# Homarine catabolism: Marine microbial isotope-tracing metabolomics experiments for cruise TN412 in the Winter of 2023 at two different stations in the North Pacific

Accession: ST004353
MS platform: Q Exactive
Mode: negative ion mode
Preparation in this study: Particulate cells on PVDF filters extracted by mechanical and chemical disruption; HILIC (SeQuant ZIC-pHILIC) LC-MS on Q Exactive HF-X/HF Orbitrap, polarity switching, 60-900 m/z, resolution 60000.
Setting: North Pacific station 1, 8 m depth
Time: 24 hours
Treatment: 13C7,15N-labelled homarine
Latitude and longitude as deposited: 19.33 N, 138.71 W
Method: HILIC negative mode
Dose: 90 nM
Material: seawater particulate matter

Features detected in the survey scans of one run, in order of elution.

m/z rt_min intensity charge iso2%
96.969 6.99 3.2e4 - -
82.953 7.01 1.4e5 - -
138.940 7.01 2.8e4 - -
400.868 7.02 2.0e5 - -
112.984 7.02 1.9e5 - -
80.916 7.02 1.4e5 - -
134.894 7.02 1.2e5 - -
78.918 7.02 1.1e5 - -
204.913 7.02 1.0e5 - -
66.008 7.02 1.0e5 - -
244.906 7.02 9.1e4 - -
144.975 7.02 8.6e4 - -
63.991 7.02 8.5e4 - -
310.878 7.02 7.3e4 - -
99.019 7.02 4.9e4 - -
222.970 7.02 3.5e4 - -
114.019 7.02 3.2e4 - -
95.024 7.05 4.1e4 - -
157.012 7.05 4.0e4 - -
172.121 7.05 2.4e4 - -
159.066 7.07 4.0e4 - -
110.035 7.07 3.9e4 - -
250.036 7.12 3.0e4 - -
164.034 7.13 3.0e4 - -
78.918 7.13 2.6e4 - -
95.975 7.15 3.3e4 - -
221.155 7.15 2.9e4 - -
61.027 7.16 7.0e4 - -
61.011 7.18 4.6e4 - -
115.003 7.19 3.3e4 - -
109.040 7.21 2.0e5 - -
132.056 7.21 1.8e5 - -
91.029 7.21 1.5e5 - -
105.045 7.21 1.1e5 - -
145.051 7.21 1.1e5 - -
120.056 7.21 1.1e5 - -
134.035 7.21 8.5e4 - -
118.040 7.21 7.1e4 - -
114.935 7.21 6.7e4 - -
148.051 7.21 5.8e4 - -
121.051 7.21 5.7e4 - -
157.051 7.21 5.4e4 - -
150.067 7.21 5.4e4 - -
114.019 7.22 4.0e4 - -
117.018 7.24 2.9e4 - -
141.001 7.25 1.0e5 - -
151.039 7.27 4.0e4 - -
61.037 7.27 3.7e4 - -
132.056 7.30 1.8e5 - -
130.040 7.30 8.9e4 - -
72.992 7.30 4.5e4 - -
148.112 7.32 3.7e4 - -
167.057 7.33 1.5e5 - -
96.008 7.35 3.2e4 - -
82.040 7.39 7.6e4 - -
65.997 7.39 6.3e4 - -
79.956 7.39 6.2e4 - -
82.960 7.39 4.9e4 - -
95.024 7.39 4.4e4 - -
80.916 7.44 1.8e5 - -
112.985 7.44 1.5e5 - -
204.913 7.44 1.4e5 - -
144.975 7.44 1.2e5 - -
61.036 7.44 9.7e4 - -
136.051 7.44 5.7e4 - -
99.019 7.44 5.3e4 - -
239.113 7.44 4.4e4 - -
222.970 7.44 4.2e4 - -
228.070 7.44 4.2e4 - -
95.975 7.44 3.9e4 - -
211.278 7.44 3.8e4 - -
107.024 7.45 4.2e4 - -
157.050 7.45 2.8e4 - -
87.008 7.47 4.9e4 - -
101.023 7.48 4.7e4 - -
81.045 7.48 4.3e4 - -
129.055 7.48 4.1e4 - -
91.029 7.50 9.5e4 - -
151.039 7.50 3.3e4 - -
139.975 7.52 3.9e4 - -
114.935 7.53 5.2e4 - -
377.983 7.53 3.0e4 - -
72.992 7.55 4.7e4 - -
123.901 7.55 3.5e4 - -
294.904 7.56 2.3e5 - -
166.957 7.56 2.3e5 - -
78.918 7.56 1.5e5 - -
80.916 7.56 1.5e5 - -
101.980 7.56 7.4e4 - -
63.991 7.56 6.5e4 - -
226.990 7.56 3.0e4 - -
138.940 7.56 2.6e4 - -
114.935 7.58 7.0e4 - -
293.177 7.58 4.2e4 - -
212.018 7.59 3.9e4 - -
212.876 7.59 3.0e4 - -
251.032 7.61 4.6e4 - -
171.138 7.61 3.9e4 - -
199.170 7.62 3.5e4 - -
117.018 7.64 3.4e4 - -
154.087 7.65 3.6e4 - -
175.062 7.65 2.8e4 - -
61.005 7.67 7.7e4 - -
140.985 7.68 6.9e4 - -
95.024 7.68 4.6e4 - -
61.017 7.70 7.6e4 - -
116.933 7.70 3.9e4 - -
145.051 7.72 1.1e5 - -
130.086 7.72 6.0e4 - -
110.035 7.72 5.5e4 - -
121.051 7.72 4.9e4 - -
93.008 7.72 4.3e4 - -
107.024 7.72 4.1e4 - -
144.975 7.72 4.0e4 - -
228.070 7.72 2.6e4 - -
91.029 7.73 1.5e5 - -
132.056 7.73 1.4e5 - -
65.013 7.73 1.1e5 - -
105.045 7.73 7.5e4 - -
131.035 7.73 6.6e4 - -
120.056 7.73 6.2e4 - -
118.040 7.73 6.1e4 - -
148.051 7.73 5.3e4 - -
66.008 7.73 5.3e4 - -
157.051 7.73 5.0e4 - -
171.067 7.73 4.4e4 - -
96.008 7.73 2.8e4 - -
147.067 7.73 2.2e4 - -
115.003 7.75 3.7e4 - -
148.025 7.75 2.8e4 - -
91.021 7.78 2.0e5 - -
61.027 7.78 6.7e4 - -
238.128 7.78 3.2e4 - -
133.051 7.79 3.9e4 - -
100.039 7.81 2.9e4 - -
61.010 7.82 5.3e4 - -
154.087 7.82 5.1e4 - -
123.055 7.84 5.7e4 - -
171.067 7.84 4.8e4 - -
107.024 7.84 3.8e4 - -
150.066 7.84 3.7e4 - -
122.035 7.84 3.4e4 - -
111.055 7.84 2.7e4 - -
114.935 7.85 5.3e4 - -
138.940 7.85 2.8e4 - -
99.044 7.85 2.5e4 - -
65.997 7.87 6.2e4 - -
273.077 7.87 2.9e4 - -
61.004 7.88 8.3e4 - -
377.983 7.88 4.2e4 - -
91.029 7.90 1.6e5 - -
81.045 7.90 6.7e4 - -
147.067 7.90 2.8e4 - -
114.935 7.92 5.2e4 - -
214.081 7.93 1.4e5 - -
212.876 7.93 3.2e4 - -
211.278 7.95 2.8e4 - -
144.975 7.96 5.2e4 - -
137.940 7.98 1.6e5 - -
169.098 7.99 1.8e5 - -
78.918 7.99 5.1e4 - -
115.003 7.99 4.2e4 - -
123.901 7.99 3.5e4 - -
61.010 8.04 5.8e4 - -
109.941 8.04 3.4e4 - -
139.975 8.04 2.9e4 - -
163.061 8.05 5.0e4 - -
199.170 8.07 3.4e4 - -
116.071 8.08 6.7e4 - -
133.051 8.08 2.8e4 - -
72.008 8.10 3.9e4 - -
114.019 8.11 4.0e4 - -
238.127 8.11 3.3e4 - -
178.072 8.13 6.8e4 - -
136.051 8.13 4.9e4 - -
171.138 8.13 3.6e4 - -
188.092 8.13 3.5e4 - -
78.918 8.14 4.7e4 - -
171.067 8.14 4.0e4 - -
65.997 8.16 5.9e4 - -
72.992 8.16 5.2e4 - -
110.035 8.16 3.7e4 - -
107.043 8.16 3.2e4 - -
61.027 8.17 6.1e4 - -
130.086 8.17 3.1e4 - -
93.017 8.17 2.9e4 - -
92.024 8.21 9.9e4 - -
145.051 8.21 9.3e4 - -
82.029 8.21 8.3e4 - -
68.013 8.21 7.6e4 - -
111.055 8.21 4.7e4 - -
150.067 8.21 3.3e4 - -
107.024 8.21 2.7e4 - -
124.051 8.21 2.6e4 - -
114.935 8.22 6.2e4 - -
123.901 8.22 3.9e4 - -
148.112 8.22 3.7e4 - -
130.040 8.22 3.7e4 - -
222.970 8.24 3.8e4 - -
151.039 8.24 3.7e4 - -
